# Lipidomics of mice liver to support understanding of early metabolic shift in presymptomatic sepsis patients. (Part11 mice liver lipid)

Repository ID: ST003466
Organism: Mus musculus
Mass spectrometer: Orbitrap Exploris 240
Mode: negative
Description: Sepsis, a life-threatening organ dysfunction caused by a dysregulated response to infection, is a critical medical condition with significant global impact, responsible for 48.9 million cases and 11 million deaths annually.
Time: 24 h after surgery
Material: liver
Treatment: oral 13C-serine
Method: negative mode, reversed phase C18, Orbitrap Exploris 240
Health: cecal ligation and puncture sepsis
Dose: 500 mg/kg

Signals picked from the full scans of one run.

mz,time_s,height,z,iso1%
896.183,448,1.4e5,1,59
904.540,448,1.4e5,-,-
229.874,448,1.3e5,-,-
869.565,448,1.3e5,-,-
904.151,448,1.1e5,-,-
848.481,448,1.1e5,-,-
992.482,448,8.3e4,-,-
222.028,448,7.8e4,-,-
211.949,448,6.9e4,-,-
1180.478,448,6.7e4,-,-
1119.512,448,6.4e4,-,-
977.440,448,6.1e4,-,-
1116.427,448,6.0e4,-,-
971.494,448,5.8e4,-,-
842.546,449,2.7e5,-,-
983.536,449,2.5e5,-,-
1050.520,449,2.2e5,1,66
833.512,449,1.6e5,-,-
1054.455,449,9.6e4,1,64
872.485,449,9.6e4,1,83
966.554,449,9.2e4,1,57
963.475,449,8.1e4,-,-
901.503,449,7.0e4,-,-
1004.522,449,7.0e4,-,-
348.984,449,6.9e4,-,-
1018.485,449,6.7e4,-,-
940.473,449,6.4e4,-,-
570.465,449,2.5e5,1,28
597.484,449,1.3e5,-,-
734.535,449,1.2e5,-,-
1048.439,449,1.2e5,-,-
903.508,449,1.1e5,-,-
926.500,449,1.0e5,-,-
815.178,450,1.3e5,1,77
895.485,450,1.3e5,-,-
417.207,450,6.7e4,-,-
790.145,450,3.3e5,1,70
836.188,450,2.0e5,1,58
729.106,450,1.8e5,-,-
920.495,450,8.5e4,-,-
950.493,451,2.4e5,1,58
937.542,451,1.4e5,-,-
1006.523,451,1.3e5,-,-
227.493,451,1.0e5,-,-
344.135,451,8.3e4,-,-
948.493,452,1.4e5,-,-
1016.477,452,1.1e5,-,-
790.577,452,8.9e4,-,-
728.108,452,2.0e5,-,-
203.074,454,2.2e5,-,-
746.569,454,1.5e5,-,-
200.889,454,6.3e4,-,-
200.643,454,1.9e5,-,-
1008.542,454,1.6e5,-,-
935.527,454,1.4e5,-,-
742.538,455,3.2e5,1,65
820.551,455,2.6e5,-,-
834.566,455,1.2e5,-,-
200.894,455,1.2e5,-,-
227.495,455,1.1e5,-,-
711.496,455,9.9e4,-,-
672.137,456,1.2e5,-,-
1007.535,457,2.6e5,-,-
313.078,457,1.1e5,-,-
200.637,457,9.9e4,-,-
989.494,458,1.9e5,-,-
952.492,458,1.4e5,-,-
956.491,458,7.3e4,-,-
318.023,458,7.2e4,-,-
593.122,459,1.4e5,-,-
608.330,459,1.4e5,-,-
1008.541,459,1.3e5,-,-
936.538,460,2.6e5,-,-
993.486,460,1.5e5,-,-
465.247,460,1.2e5,-,-
222.028,460,1.0e5,-,-
902.112,460,7.4e4,-,-
871.182,460,7.4e4,-,-
873.160,460,1.2e5,-,-
877.579,460,1.1e5,-,-
949.505,460,1.0e5,-,-
795.165,460,8.2e4,-,-
445.238,460,7.6e4,-,-
929.511,460,7.1e4,-,-
953.490,460,5.8e4,-,-
1062.476,461,3.0e5,1,40
887.527,461,2.7e5,1,44
954.509,461,2.0e5,1,59
984.530,461,1.4e5,1,74
1032.531,461,1.4e5,-,-
1017.488,461,1.2e5,1,76
1016.484,461,1.2e5,-,-
1136.482,461,1.1e5,-,-
417.207,461,1.0e5,-,-
875.160,461,9.7e4,-,-
1047.500,461,6.8e4,-,-
925.493,461,5.6e4,-,-
1068.492,462,2.8e5,1,65
922.496,462,2.5e5,1,56
1006.523,462,1.9e5,-,-
1130.463,462,1.7e5,1,51
944.488,462,9.7e4,1,86
1084.471,462,9.0e4,-,-
939.480,462,8.2e4,-,-
300.013,462,8.1e4,-,-
1192.433,462,7.0e4,-,-
1058.467,462,7.0e4,1,91
793.167,462,6.2e4,-,-
1007.464,462,6.0e4,-,-
996.494,462,6.0e4,-,-
1023.506,462,5.9e4,-,-
990.482,462,1.7e5,1,61
928.505,462,1.4e5,-,-
930.506,462,6.1e4,-,-
1123.447,462,5.8e4,-,-
204.974,463,2.2e5,-,-
688.492,463,1.3e5,-,-
222.985,463,9.0e4,-,-
1074.445,463,5.7e4,1,106
1152.457,463,5.5e4,-,-
1061.475,464,1.1e5,-,-
347.020,464,7.2e4,-,-
300.003,464,7.2e4,-,-
1085.477,464,7.2e4,1,83
257.955,464,7.1e4,-,-
225.002,464,6.4e4,-,-
318.937,464,5.8e4,-,-
626.252,464,5.6e4,-,-
208.977,464,1.2e5,-,-
203.978,464,6.2e4,-,-
440.910,464,5.5e4,-,-
310.931,465,9.0e4,-,-
248.900,465,6.4e4,-,-
844.168,465,6.2e4,1,84
970.497,465,5.6e4,-,-
502.859,465,5.6e4,-,-
1094.508,466,1.3e5,1,61
956.519,466,7.0e4,-,-
1028.527,466,6.9e4,-,-
786.529,467,1.9e5,1,49
1088.491,467,1.3e5,-,-
1496.068,467,1.0e5,-,-
797.534,467,8.2e4,1,44
271.921,467,7.7e4,-,-
1010.544,467,5.8e4,1,68
761.581,467,5.7e4,-,-
1033.547,467,7.2e4,-,-
1043.503,467,5.9e4,-,-
880.538,468,2.2e5,1,46
948.510,468,1.0e5,-,-
843.167,468,9.7e4,-,-
821.552,468,9.6e4,1,37
940.475,468,8.1e4,-,-
648.481,468,7.2e4,-,-
299.919,468,5.7e4,-,-
567.088,469,1.0e5,-,-
580.494,469,8.3e4,-,-
1156.477,469,7.8e4,1,73
990.550,469,7.1e4,-,-
880.196,469,6.9e4,-,-
1162.492,469,6.6e4,-,-
521.083,469,6.2e4,-,-
994.535,469,5.8e4,-,-
845.566,469,1.5e5,1,48
912.536,469,1.3e5,1,80
833.189,469,1.2e5,1,77
943.558,469,1.0e5,1,53
1497.071,469,9.7e4,1,52
894.158,469,8.5e4,-,-
1072.428,469,8.3e4,-,-
881.193,469,7.9e4,-,-
1042.494,469,6.8e4,-,-
887.443,469,6.0e4,-,-
975.517,469,5.7e4,1,96
873.492,470,1.3e5,-,-
1134.398,470,7.8e4,-,-
920.426,470,7.8e4,-,-
879.194,470,6.8e4,-,-
568.089,470,6.3e4,-,-
881.440,470,5.6e4,-,-
888.439,470,5.6e4,-,-
964.544,471,3.3e5,1,52
231.932,471,2.0e5,-,-
239.903,471,8.7e4,-,-
860.437,471,8.1e4,-,-
891.465,471,7.8e4,-,-
954.431,471,7.4e4,-,-
950.461,471,7.1e4,-,-
894.430,471,6.7e4,-,-
865.457,471,6.4e4,-,-
882.536,471,6.0e4,-,-
921.480,471,5.9e4,-,-
837.478,471,1.5e5,1,66
942.469,471,1.4e5,-,-
1005.443,471,1.4e5,-,-
880.597,471,8.7e4,-,-
835.188,471,7.9e4,1,61
962.552,471,7.3e4,-,-
344.135,471,6.1e4,-,-
796.466,472,3.2e5,1,59
884.438,472,1.1e5,1,68
801.503,472,1.1e5,-,-
997.421,472,8.9e4,-,-
929.432,472,6.7e4,-,-
895.155,472,6.1e4,-,-
838.432,472,5.9e4,-,-
773.533,473,3.2e5,1,54
852.492,473,2.3e5,1,65
998.423,473,2.1e5,1,62
512.166,473,1.1e5,-,-
980.522,473,9.7e4,-,-
1020.415,473,7.6e4,-,-
836.475,473,3.2e5,-,-
1004.439,473,2.1e5,-,-
823.480,473,2.1e5,-,-
872.487,473,1.9e5,-,-
858.452,473,1.7e5,1,60
1066.410,473,1.4e5,1,70
942.555,473,1.3e5,-,-
926.428,473,1.2e5,1,58
920.476,473,1.2e5,-,-
864.455,473,1.1e5,-,-
883.434,473,1.1e5,-,-
943.477,473,9.2e4,-,-
953.439,473,9.2e4,-,-
467.189,473,6.7e4,-,-
880.434,473,6.5e4,-,-
890.460,474,1.1e5,-,-
994.417,474,6.7e4,-,-
942.409,475,8.9e4,1,49
258.952,475,6.5e4,-,-
514.164,475,5.9e4,-,-
348.984,476,8.4e4,-,-
890.587,478,7.0e4,-,-
440.889,479,1.8e5,-,-
265.148,479,7.4e4,-,-
1103.132,479,8.1e4,-,-
836.580,480,1.6e5,1,60
1063.126,480,1.2e5,1,57
1038.132,480,1.0e5,1,71
212.911,480,9.7e4,-,-
576.863,480,7.2e4,-,-
1092.104,481,2.9e5,1,69
1065.212,481,1.7e5,1,74
1055.093,481,1.1e5,1,87
1089.184,481,1.1e5,1,83
1068.065,481,1.1e5,1,70
1066.067,481,8.4e4,-,-
1177.158,481,7.4e4,1,103
1114.230,481,7.4e4,-,-
1132.149,481,6.4e4,1,62
892.467,481,5.8e4,-,-
993.201,481,1.6e5,1,84
1102.132,481,1.3e5,-,-
1064.222,481,1.3e5,-,-
378.918,481,1.0e5,-,-
1077.110,481,1.0e5,1,75
1161.418,481,6.4e4,-,-
1181.162,481,6.2e4,-,-
1028.098,481,6.0e4,1,80
241.056,482,1.8e5,-,-
980.230,482,1.5e5,1,55
224.028,482,1.3e5,-,-
1100.133,482,1.2e5,1,96
225.025,482,9.4e4,-,-
1098.442,482,8.7e4,-,-
1036.463,482,5.6e4,-,-
387.097,483,3.1e5,1,30
297.047,483,2.9e5,1,18
977.230,483,2.5e5,1,96
240.059,483,2.0e5,-,-
461.116,483,1.7e5,1,39
1092.425,483,1.4e5,-,-
776.522,483,1.3e5,1,63
1063.227,483,1.1e5,-,-
885.467,483,8.8e4,-,-
1179.159,483,8.5e4,-,-
1020.429,483,8.2e4,1,57
1034.159,483,7.7e4,1,59
979.452,483,7.6e4,-,-
864.495,483,7.5e4,-,-
946.440,483,7.1e4,-,-
976.234,483,6.9e4,-,-
507.121,483,6.9e4,-,-
1008.460,483,6.2e4,-,-
985.213,483,6.2e4,1,84
862.490,483,2.6e5,-,-
822.476,483,2.6e5,-,-
1030.455,483,2.2e5,1,53
920.562,483,2.1e5,1,70
1090.105,483,2.1e5,1,93
968.484,483,1.6e5,1,47
824.482,483,1.4e5,1,56
952.437,483,1.3e5,-,-
835.520,483,8.2e4,-,-
827.518,483,7.0e4,-,-
742.539,483,6.8e4,1,67
947.495,483,6.5e4,-,-
1228.400,483,5.7e4,-,-
378.857,483,5.6e4,-,-
669.120,483,5.5e4,-,-
878.505,484,1.7e5,1,58
926.499,484,1.6e5,1,46
898.501,484,1.1e5,-,-
1081.114,484,9.7e4,-,-
1076.110,484,8.6e4,-,-
994.485,484,8.5e4,-,-
1050.520,484,6.2e4,-,-
1047.437,484,6.2e4,-,-
886.450,484,5.9e4,-,-
867.184,484,5.7e4,-,-
1024.437,485,1.7e5,1,61
884.471,485,1.7e5,-,-
916.471,485,1.4e5,1,54
982.533,485,1.3e5,1,45
1160.414,485,9.9e4,-,-
579.069,485,8.7e4,-,-
968.423,485,8.2e4,-,-
1017.523,485,7.3e4,1,70
1023.433,485,6.6e4,-,-
863.494,485,1.6e5,-,-
1093.429,485,1.1e5,1,42
985.537,485,6.2e4,-,-
901.500,486,2.3e5,1,50
1046.429,486,9.2e4,-,-
946.492,486,8.6e4,-,-
933.579,486,8.1e4,-,-
955.551,486,7.7e4,1,75
910.453,486,6.7e4,-,-
842.544,486,6.6e4,-,-
840.576,487,2.2e5,1,60
849.494,487,1.6e5,-,-
899.507,487,8.1e4,-,-
909.449,487,6.9e4,-,-
787.575,487,6.9e4,-,-
793.141,487,6.6e4,-,-
865.591,487,2.4e5,-,-
896.185,487,2.1e5,1,83
903.152,487,2.0e5,1,82
906.448,487,8.1e4,-,-
978.441,487,8.0e4,-,-
1036.407,487,7.4e4,-,-
932.105,488,1.3e5,1,82
927.562,488,1.1e5,1,52
862.597,488,9.9e4,-,-
969.428,488,6.0e4,-,-
860.185,488,5.8e4,-,-
815.178,488,1.7e5,1,74
796.597,488,1.5e5,-,-
774.536,488,1.4e5,-,-
922.575,488,1.0e5,1,76
951.181,488,8.8e4,-,-
899.184,488,8.8e4,1,60
844.551,488,6.2e4,-,-
924.077,488,6.1e4,-,-
449.312,488,5.6e4,-,-
1480.038,489,1.9e5,1,75
343.994,489,1.3e5,-,-
866.593,489,1.1e5,-,-
308.908,489,1.0e5,-,-
908.443,489,6.6e4,-,-
904.425,489,6.0e4,-,-
973.421,490,7.5e4,-,-
842.453,490,6.1e4,-,-
728.522,490,5.8e4,-,-
362.874,490,5.6e4,-,-
848.486,490,2.2e5,-,-
828.492,490,2.1e5,1,57
834.452,490,1.7e5,1,49
1452.005,490,1.4e5,1,97
898.184,490,1.4e5,-,-
248.960,490,1.1e5,-,-
492.362,490,1.0e5,-,-
928.426,490,1.0e5,1,84
749.134,490,9.4e4,-,-
863.600,490,8.1e4,-,-
800.483,490,7.8e4,-,-
897.482,490,7.4e4,-,-
984.543,490,7.1e4,-,-
277.184,490,6.7e4,-,-
876.479,491,2.7e5,1,56
1430.024,491,2.6e5,1,107
567.088,491,2.4e5,1,56
974.423,491,2.2e5,1,51
798.469,491,2.1e5,1,78
950.180,491,1.7e5,-,-
981.444,491,1.4e5,1,70
902.425,491,1.1e5,1,80
867.462,491,1.0e5,-,-
896.425,491,7.9e4,1,60
918.407,491,7.8e4,1,70
879.194,491,6.8e4,-,-
847.474,491,6.6e4,-,-
986.459,491,6.0e4,-,-
836.436,491,5.8e4,-,-
812.475,492,3.0e5,1,51
772.466,492,2.9e5,1,51
810.566,492,2.4e5,1,56
790.558,492,2.4e5,1,45
788.523,492,2.3e5,1,59
